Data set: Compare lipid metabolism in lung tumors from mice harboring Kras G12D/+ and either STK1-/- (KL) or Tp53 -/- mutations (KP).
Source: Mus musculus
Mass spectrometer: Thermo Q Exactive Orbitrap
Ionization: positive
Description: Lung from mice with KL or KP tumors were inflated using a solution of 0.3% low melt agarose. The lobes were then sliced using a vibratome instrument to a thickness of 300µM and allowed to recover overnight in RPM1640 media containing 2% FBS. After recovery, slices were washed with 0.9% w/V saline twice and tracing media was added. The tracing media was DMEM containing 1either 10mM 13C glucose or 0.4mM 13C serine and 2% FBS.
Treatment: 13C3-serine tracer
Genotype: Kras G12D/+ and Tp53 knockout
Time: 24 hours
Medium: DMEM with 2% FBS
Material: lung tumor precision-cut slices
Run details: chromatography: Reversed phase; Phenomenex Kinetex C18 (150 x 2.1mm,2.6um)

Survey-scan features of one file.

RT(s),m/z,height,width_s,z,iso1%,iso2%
794,806.606,1.1e6,6,-,-,-
794,666.545,5.2e5,6,-,-,-
794,664.623,4.0e6,6,1,43,13
794,1136.803,1.6e6,5,1,60,46
794,828.744,1.4e6,12,1,57,-
794,931.836,1.3e6,29,-,-,-
794,602.565,6.0e5,5,-,-,-
795,848.615,5.5e6,6,1,49,19
795,806.648,3.9e6,4,1,58,33
795,641.511,2.6e6,5,1,44,-
795,1277.354,2.5e6,9,1,111,78
795,902.759,2.5e6,9,1,54,25
795,775.668,2.0e6,6,1,58,-
795,598.540,1.9e6,7,1,44,-
795,710.572,1.8e6,15,1,53,-
795,608.527,1.3e6,4,1,39,-
795,604.602,1.3e6,5,1,59,-
795,912.802,1.1e6,20,1,88,-
795,796.739,1.1e6,10,1,48,-
795,622.614,1.1e6,4,1,45,-
795,894.737,5.6e5,10,-,-,-
795,695.573,1.0e6,9,1,59,-
795,1000.833,1.0e6,16,1,95,44
795,745.622,9.7e5,5,-,-,-
795,582.582,8.6e5,5,1,50,-
795,627.575,6.3e5,8,-,-,-
796,619.529,3.3e6,5,1,40,-
796,616.529,1.7e6,8,1,39,-
796,976.833,1.5e6,15,-,-,-
796,563.503,1.4e6,6,1,40,-
796,932.842,6.6e5,16,-,-,-
797,686.571,3.2e6,14,1,54,10
797,1074.774,9.4e5,6,1,85,-
797,846.636,8.5e5,5,-,-,-
797,540.535,8.2e5,6,-,-,-
797,673.591,8.0e5,10,-,-,-
797,639.565,7.1e5,7,-,-,-
797,682.634,6.6e5,4,-,-,-
797,980.846,6.6e5,10,-,-,-
797,632.597,6.5e5,6,-,-,-
797,614.587,5.5e5,5,-,-,-
797,718.610,2.2e6,6,1,49,-
797,877.723,5.8e5,10,-,-,-
798,704.577,5.6e5,11,-,-,-
799,832.663,2.5e6,5,1,55,29
799,630.618,1.7e6,5,1,53,24
799,648.629,1.5e6,4,1,43,22
799,802.690,1.1e6,7,1,52,-
799,847.641,6.0e5,7,-,-,-
799,850.668,1.5e6,6,-,-,-
799,1050.773,6.6e5,4,1,57,-
799,819.647,5.9e5,3,-,-,-
800,756.589,3.1e6,14,-,-,-
800,1574.330,1.4e6,4,1,102,54
800,828.646,8.1e5,13,1,47,-
800,867.666,4.8e6,15,-,-,-
801,748.586,1.7e6,6,1,50,-
801,796.622,6.8e5,6,-,-,-
801,819.592,5.3e5,4,-,-,-
801,669.545,5.2e5,11,-,-,-
801,1680.342,5.1e5,6,-,-,-
801,1600.345,4.8e6,5,1,104,68
801,838.676,1.1e6,9,-,-,-
801,1548.249,5.5e5,8,-,-,-
802,830.606,7.9e5,8,-,-,-
802,1593.267,5.4e5,7,1,142,81
803,1635.419,6.9e5,5,1,95,73
803,824.614,3.0e6,7,1,56,25
803,848.651,2.1e6,8,1,63,-
803,851.639,1.8e6,12,1,66,-
803,799.639,7.5e5,9,-,-,-
803,833.157,6.3e5,7,2,91,-
804,1026.773,5.2e5,4,-,-,-
804,778.575,5.6e5,3,-,-,-
804,1603.306,5.5e5,5,1,113,-
805,757.593,1.6e6,14,-,-,-
805,608.624,1.2e6,5,-,-,-
805,868.668,1.7e6,12,-,-,-
805,846.621,1.7e6,50,-,-,-
805,792.567,7.8e5,8,-,-,-
806,851.708,9.2e5,6,-,-,-
806,648.555,8.1e5,5,-,-,-
806,796.666,7.1e5,8,1,66,-
806,873.640,5.8e5,39,-,-,-
806,753.562,5.4e5,12,-,-,-
806,626.635,1.4e6,7,-,-,-
806,649.623,1.0e6,6,1,41,-
806,845.724,9.6e5,15,-,-,-
806,794.643,8.3e5,15,-,-,-
806,874.669,6.0e5,7,-,-,-
806,888.646,6.0e5,12,-,-,-
806,818.590,5.2e5,14,-,-,-
807,795.708,1.0e6,10,-,-,-
807,799.723,5.1e5,17,-,-,-
808,651.553,8.2e5,5,-,-,-
808,789.547,5.3e5,37,-,-,-
808,782.606,3.2e6,8,-,-,-
808,607.469,2.3e6,4,1,34,-
808,844.721,2.2e6,13,-,-,-
808,820.738,1.4e6,14,-,-,-
808,1155.048,8.3e5,4,1,89,-
808,598.540,8.2e5,8,-,-,-
808,852.711,6.6e5,7,-,-,-
808,646.598,5.9e5,6,-,-,-
808,784.612,5.7e5,8,-,-,-
808,667.527,5.1e5,7,-,-,-
809,774.600,4.2e6,8,1,52,-
809,1160.002,3.4e6,4,1,72,37
809,806.607,2.7e6,9,1,53,-
809,918.703,2.1e6,17,-,-,-
809,624.556,1.3e6,7,1,42,-
809,758.605,1.1e6,9,1,57,-
809,600.519,9.4e5,5,-,-,-
809,1138.818,8.6e5,5,-,-,-
809,818.684,1.2e6,5,-,-,-
809,645.544,1.0e6,6,-,-,-
809,611.560,7.3e5,5,-,-,-
810,800.653,3.9e6,12,-,-,-
810,885.801,6.6e5,13,1,40,-
810,977.761,5.9e5,7,-,-,-
810,808.665,5.1e5,4,-,-,-
810,917.699,3.5e6,14,-,-,-
810,527.503,2.1e6,5,1,32,-
810,900.781,1.9e6,13,-,-,-
810,838.631,1.1e6,10,-,-,-
810,927.783,9.3e5,7,1,36,-
810,1139.822,6.8e5,5,1,86,-
810,968.753,6.4e5,13,-,-,-
810,798.656,6.1e5,6,-,-,-
810,858.678,6.1e5,6,1,82,-
810,797.652,6.1e5,6,-,-,-
810,784.585,5.5e5,8,-,-,-
810,625.632,5.0e5,4,-,-,-
811,793.701,5.4e6,17,-,-,-
811,786.682,5.4e6,6,1,71,78
811,930.829,2.8e6,15,-,-,-
811,509.493,2.2e6,5,1,46,-
811,544.530,1.1e6,4,1,36,-
811,819.690,9.4e5,5,-,-,-
811,712.587,7.6e5,11,1,63,-
811,624.629,7.4e5,6,-,-,-
811,744.590,9.7e5,10,1,50,-
811,847.625,9.6e5,58,-,-,-
812,801.657,2.1e6,12,1,28,-
812,938.793,1.4e6,10,1,68,-
812,644.550,1.2e6,8,-,-,-
812,865.763,5.4e5,6,-,-,-
812,642.579,8.4e5,6,1,43,-
812,879.744,6.3e5,15,1,73,-
813,974.750,4.6e6,6,1,63,32
813,668.655,1.3e6,5,1,48,-
813,1050.773,7.6e5,7,1,79,-
813,956.740,6.4e5,4,-,-,-
813,795.645,5.1e5,14,-,-,-
814,883.793,3.3e6,17,1,39,-
814,851.671,1.0e6,7,-,-,-
814,650.644,9.3e5,5,-,-,-
814,652.651,8.0e5,4,-,-,-
814,579.582,7.4e5,6,-,-,-
814,852.690,6.9e5,5,-,-,-
814,1182.842,5.4e5,6,-,-,-
814,580.585,5.0e5,2,-,-,-
814,800.616,4.0e6,7,1,51,-
814,926.781,1.5e6,12,-,-,-
814,651.648,7.6e5,5,-,-,-
814,919.705,7.0e5,16,-,-,-
814,794.571,5.0e5,11,-,-,-
815,833.710,4.0e6,6,1,55,15
815,861.681,3.0e6,7,1,51,16
815,848.614,1.5e6,4,1,49,-
815,872.637,9.9e5,30,-,-,-
815,568.529,9.0e5,7,1,50,-
815,618.618,5.5e5,4,-,-,-
816,850.668,2.0e6,8,-,-,-
816,647.500,1.9e6,6,1,57,-
816,780.671,1.8e6,6,1,54,28
816,856.723,1.4e6,5,-,-,-
816,820.663,9.6e5,6,-,-,-
816,852.744,7.6e5,26,-,-,-
816,834.680,6.7e5,5,-,-,-
816,927.763,5.8e5,5,-,-,-
816,832.240,3.7e6,6,1,74,60
816,603.524,5.4e5,4,-,-,-
817,595.529,3.8e6,7,1,46,-
817,609.524,2.6e6,6,1,47,-
817,598.604,2.4e6,6,-,-,-
817,596.597,4.9e6,5,1,59,-
817,890.663,1.6e6,7,-,-,-
817,857.726,9.6e5,5,-,-,-
817,821.665,7.3e5,8,-,-,-
817,633.485,5.1e5,6,-,-,-
818,617.511,4.1e6,7,1,44,-
818,684.568,1.5e6,6,-,-,-
818,705.661,1.4e6,7,1,49,-
818,1314.201,1.3e6,4,1,101,-
818,1292.219,1.3e6,4,1,93,57
818,1547.331,6.8e5,6,1,140,69
818,759.636,5.6e5,7,-,-,-
818,667.527,5.1e5,5,-,-,-
819,610.592,1.3e6,7,1,46,-
819,874.631,1.1e6,6,-,-,-
819,599.607,8.9e5,5,-,-,-
819,1525.348,5.1e5,5,-,-,-
819,859.727,1.5e6,6,1,58,24
819,891.667,9.4e5,7,-,-,-
819,827.672,8.7e5,8,-,-,-
819,645.545,8.4e5,3,-,-,-
819,664.578,6.3e5,6,-,-,-
819,756.551,6.1e5,37,-,-,-
819,728.639,5.1e5,7,-,-,-
820,1076.788,7.1e5,7,1,95,-
820,685.572,5.6e5,6,-,-,-
820,553.519,1.7e6,14,1,42,-
820,864.708,1.2e6,15,1,77,-
820,958.785,6.6e5,22,-,-,-
820,824.696,6.3e5,6,-,-,-
821,837.682,4.8e6,8,-,-,-
821,860.759,2.1e6,19,-,-,-
821,640.624,2.1e6,5,1,39,-
821,535.508,1.9e6,15,-,-,-
821,570.545,1.8e6,8,1,49,-
821,536.512,1.1e6,11,-,-,-
821,875.635,7.4e5,6,-,-,-
821,824.616,4.2e6,7,1,56,-
821,804.694,2.9e6,8,-,-,-
821,826.668,1.5e6,12,-,-,-
821,1002.774,1.1e6,7,1,89,-
821,626.535,6.1e5,6,-,-,-
822,1004.845,6.3e5,21,-,-,-
822,838.685,3.3e6,8,-,-,-
822,916.678,2.3e6,8,1,50,-
822,867.716,2.3e6,13,-,-,-
822,669.545,1.4e6,7,1,58,-
822,691.527,1.3e6,7,-,-,-
822,864.645,6.8e5,15,-,-,-
823,805.697,6.2e5,8,-,-,-
823,652.538,5.8e5,6,-,-,-
823,823.666,3.3e6,8,1,65,23
823,585.524,2.3e6,7,1,41,-
823,917.732,2.0e6,11,1,69,26
823,823.729,7.9e5,14,1,72,96
824,622.613,2.8e6,6,1,58,-
824,660.558,1.5e6,6,1,40,-
824,668.561,1.4e6,7,1,45,-
824,868.720,1.3e6,13,-,-,-
824,630.544,8.8e5,14,1,37,-
824,609.600,8.0e5,5,-,-,-
824,762.750,7.3e5,10,-,-,-
824,700.551,6.5e5,6,-,-,-
824,861.763,6.4e5,15,-,-,-
824,1052.789,6.3e5,6,1,81,-
824,692.531,5.9e5,5,-,-,-
824,649.516,4.2e6,6,1,51,-
824,623.501,2.9e6,12,1,50,-
824,590.587,1.3e6,6,1,56,-
824,654.596,1.0e6,5,-,-,-
824,806.760,1.0e6,23,1,65,-
824,906.791,9.6e5,26,1,77,-
824,962.757,6.8e5,4,-,-,-
824,665.490,6.5e5,5,-,-,-
824,773.669,6.4e5,6,-,-,-
825,820.720,5.1e6,21,1,48,13
825,866.663,4.1e6,8,1,57,-
825,740.523,9.2e5,7,1,47,-
825,779.695,6.3e5,13,-,-,-
825,959.789,5.4e5,29,-,-,-
825,938.817,5.1e5,3,-,-,-
825,608.597,1.5e6,5,-,-,-
825,914.722,1.2e6,14,1,68,-
825,781.701,1.1e6,14,-,-,-
825,915.850,1.0e6,14,1,60,-
825,828.638,6.5e5,7,-,-,-
826,810.681,2.4e6,6,1,50,-
826,755.726,2.2e6,10,1,50,77
826,872.857,1.8e6,14,-,-,-
826,876.872,1.8e6,17,-,-,-
826,828.691,1.7e6,3,1,65,30
826,889.804,1.7e6,25,-,-,-
826,838.713,1.6e6,4,1,42,-
826,907.824,1.3e6,18,-,-,-
826,732.590,1.1e6,7,1,50,-
826,772.666,1.0e6,10,-,-,-
826,911.839,1.0e6,19,-,-,-
826,1001.835,9.9e5,19,-,-,-
826,760.743,9.7e5,11,-,-,-
826,767.767,7.9e5,9,1,59,78
826,804.779,7.5e5,10,1,59,-
826,940.738,6.7e5,11,-,-,-
826,876.684,6.1e5,7,-,-,-
826,910.836,5.4e5,18,-,-,-
826,749.706,3.3e6,9,1,52,87
826,761.746,1.4e6,10,-,-,-
826,763.753,1.3e6,9,1,47,67
826,778.691,9.5e5,15,-,-,-
826,738.603,5.0e5,8,-,-,-
827,892.815,1.5e6,20,1,39,-
827,886.822,7.6e5,25,-,-,-
827,782.705,6.7e5,15,-,-,-
827,949.795,4.8e6,19,1,13,-
827,908.769,4.7e6,24,1,59,26
827,902.807,4.6e6,18,-,-,-
827,745.693,3.8e6,9,1,48,81
827,906.821,3.3e6,18,-,-,-
827,826.632,3.2e6,8,1,60,-
827,753.720,3.0e6,10,1,42,-
827,871.856,2.8e6,18,-,-,-
827,873.861,2.6e6,20,1,69,108
827,870.853,2.1e6,18,-,-,-
827,759.740,1.9e6,9,-,-,-
827,977.770,8.4e5,5,-,-,-
827,908.829,8.1e5,19,-,-,-
828,594.545,4.0e6,5,1,39,-
828,672.629,3.8e6,7,1,46,-
828,878.759,3.6e6,15,1,59,-
828,858.812,3.5e6,18,-,-,-
828,888.801,2.6e6,24,-,-,-
828,808.622,2.2e6,12,1,54,-
828,654.618,2.2e6,8,-,-,-
828,933.809,1.7e6,14,-,-,-
828,913.844,1.4e6,16,1,59,-
828,1028.789,1.1e6,7,1,59,-
828,905.758,9.3e5,13,1,55,-
828,864.832,5.6e6,19,-,-,-
828,859.815,5.5e6,20,-,-,-
828,868.846,3.1e6,18,-,-,-
828,998.808,1.9e6,16,-,-,-
828,878.879,1.4e6,19,-,-,-
828,953.747,1.3e6,14,-,-,-
828,968.719,1.1e6,12,-,-,-
828,978.773,1.1e6,6,1,44,-
828,890.808,8.3e5,25,-,-,-
828,883.895,6.6e5,17,-,-,-
828,665.581,6.5e5,4,-,-,-
828,694.610,5.6e5,5,-,-,-
829,976.766,9.4e5,6,-,-,-
829,1001.756,5.5e5,10,-,-,-
829,667.527,3.5e6,5,1,47,-
829,869.849,3.3e6,18,-,-,-
829,772.273,2.7e6,5,1,76,52
829,580.528,1.9e6,25,-,-,-
829,879.882,1.8e6,19,1,52,61
829,655.621,9.9e5,6,-,-,-
829,912.843,7.8e5,17,-,-,-
830,857.808,5.2e6,21,-,-,-
830,860.819,4.6e6,19,-,-,-
830,855.741,3.8e6,15,1,54,27
830,952.744,3.2e6,15,-,-,-
830,891.811,2.7e6,18,-,-,-
830,877.876,2.4e6,21,-,-,-
830,932.806,2.4e6,21,-,-,-
830,813.547,1.2e6,20,-,-,-
830,712.587,1.0e6,5,1,46,-
830,909.832,9.0e5,18,-,-,-
830,885.729,8.4e5,10,-,-,-
830,895.817,7.5e5,16,-,-,-
830,804.648,7.4e5,8,-,-,-
830,917.859,7.3e5,19,-,-,-
830,988.806,6.3e5,16,-,-,-
831,870.685,1.7e6,9,1,23,-
831,871.715,1.0e6,14,-,-,-
831,895.740,9.2e5,20,-,-,-
831,676.550,6.8e5,5,-,-,-
831,674.635,5.7e5,7,-,-,-
831,934.812,5.6e5,18,1,90,-
831,600.556,1.7e6,6,1,37,-
831,581.532,8.2e5,19,-,-,-
831,976.795,6.5e5,13,1,86,-
832,629.550,5.6e6,6,1,50,10
832,670.576,1.4e6,6,1,60,-
832,874.726,1.2e6,15,1,57,-
832,611.539,1.1e6,5,1,32,-
832,1000.833,1.0e6,24,-,-,-
832,775.640,5.1e5,10,-,-,-
832,951.740,4.7e6,14,-,-,-
832,758.605,3.7e6,8,1,47,-
832,565.519,1.8e6,6,1,35,-
832,967.714,1.4e6,14,-,-,-
832,626.520,1.3e6,6,-,-,-
832,621.546,1.3e6,11,-,-,-
832,830.710,5.2e5,9,-,-,-
833,643.527,3.2e6,8,1,44,-
833,883.806,5.3e5,10,-,-,-
833,554.513,1.3e6,17,1,38,-
833,800.698,1.0e6,6,-,-,-
833,774.637,8.4e5,10,-,-,-
834,893.700,1.8e6,15,-,-,-
834,810.636,5.7e5,10,1,67,-
834,902.781,1.1e6,14,-,-,-
834,830.663,8.1e5,12,1,61,-
834,622.549,5.5e5,11,-,-,-
835,616.602,4.4e6,7,1,47,13
835,652.551,2.4e6,6,1,47,15
835,942.695,1.6e6,7,1,67,24
835,671.614,8.6e5,5,-,-,-
835,523.508,5.3e5,14,-,-,-
835,634.613,5.5e6,7,1,43,12
835,579.535,4.9e6,6,1,40,6
835,561.524,3.5e6,7,1,47,-
835,908.864,2.6e6,44,1,69,-
835,631.622,6.8e5,12,-,-,-
